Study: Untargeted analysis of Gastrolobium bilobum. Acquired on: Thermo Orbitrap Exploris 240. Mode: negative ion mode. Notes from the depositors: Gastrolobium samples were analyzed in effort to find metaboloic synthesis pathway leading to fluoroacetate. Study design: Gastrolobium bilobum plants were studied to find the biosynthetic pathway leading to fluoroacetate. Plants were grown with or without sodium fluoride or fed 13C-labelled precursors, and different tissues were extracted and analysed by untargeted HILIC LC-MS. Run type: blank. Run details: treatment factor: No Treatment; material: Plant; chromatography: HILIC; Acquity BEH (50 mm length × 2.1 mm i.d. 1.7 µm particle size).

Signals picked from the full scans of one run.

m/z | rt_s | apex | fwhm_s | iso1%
94.9250 | 100 | 1.4e5 | 1 | -
275.8796 | 100 | 1.3e5 | 4 | -
296.9815 | 100 | 1.0e5 | 10 | -
203.7993 | 100 | 9.9e4 | 1 | -
295.8738 | 100 | 9.5e4 | 1 | -
236.8477 | 100 | 7.5e4 | 1 | -
163.8468 | 100 | 7.3e4 | 1 | -
262.8926 | 100 | 7.2e4 | 1 | -
265.8864 | 100 | 2.2e5 | 1 | -
174.8396 | 100 | 2.0e5 | 1 | -
221.9028 | 100 | 1.6e5 | 2 | -
333.7995 | 100 | 1.4e5 | 1 | -
222.8505 | 100 | 9.4e4 | 1 | -
323.9002 | 100 | 8.3e4 | 1 | -
174.8872 | 100 | 7.9e4 | 2 | -
227.0610 | 100 | 7.8e4 | 1 | -
168.9810 | 100 | 5.9e4 | 2 | -
196.8531 | 100 | 5.5e4 | 6 | -
227.0543 | 100 | 1.4e5 | 1 | -
196.8770 | 100 | 1.3e5 | 1 | -
229.8743 | 100 | 1.1e5 | 2 | -
223.9002 | 100 | 6.6e4 | 2 | -
178.9037 | 100 | 5.2e4 | 5 | -
82.9719 | 100 | 1.3e5 | 20 | -
321.9037 | 100 | 1.2e5 | 2 | -
248.8871 | 100 | 1.2e5 | 10 | -
384.8620 | 100 | 6.9e4 | 5 | -
327.8590 | 100 | 6.9e4 | 2 | -
188.9419 | 100 | 9.2e4 | 1 | -
174.8287 | 101 | 1.4e5 | 1 | -
101.9338 | 101 | 1.3e5 | 5 | -
336.8585 | 101 | 5.5e4 | 1 | -
386.8598 | 101 | 3.6e4 | 1 | -
115.9207 | 101 | 5.4e4 | 4 | -
194.9243 | 101 | 7.1e4 | 5 | -
184.9927 | 101 | 4.6e4 | 1 | -
225.8974 | 101 | 3.0e4 | 1 | -
342.8772 | 101 | 1.8e5 | 2 | -
364.8702 | 101 | 4.9e4 | 1 | -
344.8772 | 101 | 4.7e4 | 1 | -
280.9084 | 102 | 9.4e4 | 1 | -
270.8796 | 102 | 4.5e4 | 1 | -
161.0457 | 102 | 4.2e4 | 2 | -
416.8832 | 102 | 3.4e4 | 1 | -
203.0739 | 102 | 3.4e4 | 1 | -
296.8822 | 102 | 3.3e4 | 1 | -
264.9345 | 102 | 1.6e5 | 2 | -
410.8648 | 102 | 1.2e5 | 2 | -
274.8903 | 102 | 8.6e4 | 4 | -
426.8383 | 102 | 8.5e4 | 1 | -
348.8957 | 102 | 7.9e4 | 1 | -
332.8485 | 102 | 6.6e4 | 2 | -
174.9560 | 102 | 5.5e4 | 2 | -
130.9577 | 102 | 5.4e4 | 1 | -
322.8932 | 102 | 4.9e4 | 2 | -
416.8098 | 102 | 4.5e4 | 1 | -
200.8899 | 102 | 3.8e4 | 1 | -
358.8511 | 102 | 5.9e4 | 1 | -
118.9308 | 102 | 5.8e4 | 1 | -
478.8522 | 102 | 3.9e4 | 2 | -
494.8271 | 102 | 3.5e4 | 1 | -
178.8152 | 102 | 3.4e4 | 2 | -
196.9470 | 102 | 6.9e4 | 2 | -
254.9056 | 102 | 6.6e4 | 2 | -
334.8463 | 102 | 4.2e4 | 1 | -
135.0426 | 102 | 3.3e4 | 2 | -
400.8361 | 102 | 5.9e4 | 3 | -
488.8078 | 102 | 4.5e4 | 2 | -
114.9341 | 102 | 4.1e4 | 2 | -
192.8405 | 102 | 3.3e4 | 1 | -
94.9250 | 102 | 4.1e4 | 4 | -
404.8465 | 103 | 3.7e4 | 2 | -
174.8285 | 103 | 8.9e4 | 1 | -
146.9233 | 103 | 5.8e4 | 4 | -
236.8306 | 103 | 4.6e4 | 2 | -
234.8724 | 103 | 4.0e4 | 1 | -
273.8830 | 103 | 3.4e4 | 1 | -
171.8314 | 103 | 1.9e5 | 2 | -
272.8832 | 103 | 1.5e5 | 5 | -
166.8332 | 103 | 8.9e4 | 2 | -
192.9114 | 103 | 6.4e4 | 3 | -
211.9309 | 103 | 5.4e4 | 5 | -
98.9392 | 103 | 4.6e4 | 4 | -
147.0187 | 103 | 4.6e4 | 2 | -
172.8302 | 103 | 1.9e5 | 2 | -
195.9058 | 103 | 1.8e5 | 4 | -
255.8222 | 103 | 1.3e5 | 1 | -
215.8768 | 103 | 1.1e5 | 3 | -
184.9159 | 103 | 6.6e4 | 11 | -
118.9242 | 103 | 5.3e4 | 5 | -
168.9810 | 103 | 5.1e4 | 9 | -
96.9697 | 103 | 4.9e4 | 2 | -
145.0506 | 103 | 4.4e4 | 1 | -
317.8304 | 103 | 4.4e4 | 2 | -
275.8883 | 103 | 3.7e4 | 2 | -
273.8912 | 103 | 1.9e5 | 5 | -
188.9417 | 103 | 1.2e5 | 2 | -
265.8510 | 103 | 1.2e5 | 2 | -
236.9529 | 103 | 1.1e5 | 7 | -
171.9469 | 103 | 9.9e4 | 2 | -
126.9050 | 103 | 7.5e4 | 15 | -
144.9918 | 103 | 6.4e4 | 2 | -
248.9219 | 103 | 6.4e4 | 2 | -
186.9341 | 103 | 6.2e4 | 1 | -
157.9314 | 103 | 6.2e4 | 1 | -
185.9475 | 103 | 6.2e4 | 1 | -
262.9760 | 103 | 4.6e4 | 2 | -
255.9270 | 103 | 4.2e4 | 1 | -
212.9650 | 103 | 4.2e4 | 1 | -
168.8363 | 103 | 2.0e5 | 2 | -
142.9817 | 103 | 1.4e5 | 11 | -
441.1991 | 103 | 1.2e5 | 1 | -
318.9798 | 103 | 1.1e5 | 14 | -
478.1287 | 103 | 1.0e5 | 1 | -
436.1620 | 103 | 1.0e5 | 1 | -
257.8191 | 103 | 1.0e5 | 2 | -
514.1784 | 103 | 8.2e4 | 1 | -
214.8798 | 103 | 7.6e4 | 3 | -
339.8382 | 103 | 6.3e4 | 2 | -
203.9367 | 103 | 5.7e4 | 1 | -
173.8287 | 103 | 5.5e4 | 1 | -
190.8883 | 103 | 5.4e4 | 1 | -
191.8551 | 103 | 4.1e4 | 1 | -
143.9520 | 103 | 3.8e4 | 1 | -
173.0456 | 103 | 3.6e4 | 2 | -
277.8765 | 103 | 3.4e4 | 2 | -
119.9076 | 103 | 3.3e4 | 3 | -
189.8580 | 103 | 2.1e5 | 2 | -
68.9957 | 103 | 1.6e5 | 5 | -
210.9692 | 103 | 1.1e5 | 1 | -
344.9791 | 103 | 9.3e4 | 18 | -
221.9029 | 103 | 8.4e4 | 1 | -
168.9894 | 103 | 7.3e4 | 7 | -
163.8396 | 103 | 6.2e4 | 2 | -
259.8162 | 103 | 5.5e4 | 1 | -
221.8425 | 103 | 4.5e4 | 2 | -
219.8455 | 103 | 4.3e4 | 4 | -
176.8260 | 103 | 4.2e4 | 1 | -
122.9755 | 103 | 4.0e4 | 8 | -
203.0745 | 103 | 3.9e4 | 2 | -
158.8467 | 104 | 1.5e5 | 2 | -
267.8480 | 104 | 6.5e4 | 3 | -
249.9423 | 104 | 6.3e4 | 2 | -
192.9001 | 104 | 4.5e4 | 2 | -
294.9821 | 104 | 3.6e4 | 2 | -
311.1685 | 104 | 3.3e4 | 2 | -
176.9492 | 104 | 3.0e4 | 2 | -
212.9273 | 104 | 1.1e5 | 3 | -
240.8708 | 104 | 7.1e4 | 2 | -
196.9025 | 104 | 7.0e4 | 2 | -
174.8871 | 104 | 3.7e4 | 3 | -
255.8806 | 104 | 3.6e4 | 2 | -
326.8300 | 104 | 3.4e4 | 4 | -
209.9342 | 104 | 1.2e5 | 4 | -
63.9926 | 104 | 5.0e4 | 4 | -
256.9205 | 104 | 4.4e4 | 3 | -
313.9310 | 104 | 4.3e4 | 9 | -
300.9202 | 104 | 3.6e4 | 3 | -
104.9539 | 104 | 1.1e5 | 3 | -
239.0665 | 104 | 8.0e4 | 1 | -
288.9087 | 104 | 7.9e4 | 4 | -
163.9857 | 104 | 4.7e4 | 8 | -
273.8831 | 104 | 4.4e4 | 1 | -
145.9310 | 104 | 3.7e4 | 6 | -
249.0951 | 104 | 7.5e4 | 1 | -
190.8425 | 104 | 6.3e4 | 11 | -
296.8901 | 104 | 3.3e4 | 1 | -
250.8843 | 104 | 2.8e4 | 1 | -
286.9508 | 104 | 1.7e5 | 8 | -
252.9784 | 104 | 6.0e4 | 6 | -
315.8333 | 104 | 5.4e4 | 1 | -
254.9056 | 104 | 3.3e4 | 2 | -
363.9733 | 104 | 3.0e4 | 2 | -
316.8746 | 104 | 1.5e5 | 9 | -
250.9816 | 104 | 1.2e5 | 5 | -
170.9442 | 104 | 5.8e4 | 4 | -
288.9466 | 104 | 4.8e4 | 5 | -
190.8884 | 104 | 2.7e4 | 1 | -
117.9287 | 105 | 7.2e4 | 2 | -
68.0142 | 105 | 3.9e4 | 2 | -
318.8724 | 105 | 7.6e4 | 3 | -
237.9497 | 105 | 7.5e4 | 5 | -
202.0725 | 105 | 4.3e4 | 1 | -
202.9289 | 105 | 4.0e4 | 1 | -
338.8588 | 105 | 3.2e4 | 1 | -
286.9120 | 105 | 1.9e5 | 3 | -
260.9163 | 105 | 6.6e4 | 7 | -
376.8126 | 105 | 5.3e4 | 4 | -
462.8050 | 105 | 4.2e4 | 3 | -
252.9036 | 105 | 3.9e4 | 2 | -
234.8721 | 105 | 3.3e4 | 4 | -
119.9470 | 105 | 1.4e5 | 9 | -
174.9548 | 105 | 7.3e4 | 4 | -
374.8332 | 105 | 4.1e4 | 1 | -
212.9650 | 105 | 2.7e4 | 1 | -
278.0005 | 105 | 6.4e4 | 7 | -
322.8932 | 105 | 3.7e4 | 2 | -
227.0603 | 106 | 5.7e4 | 1 | -
404.8464 | 106 | 4.7e4 | 10 | -
121.0394 | 106 | 3.8e4 | 4 | -
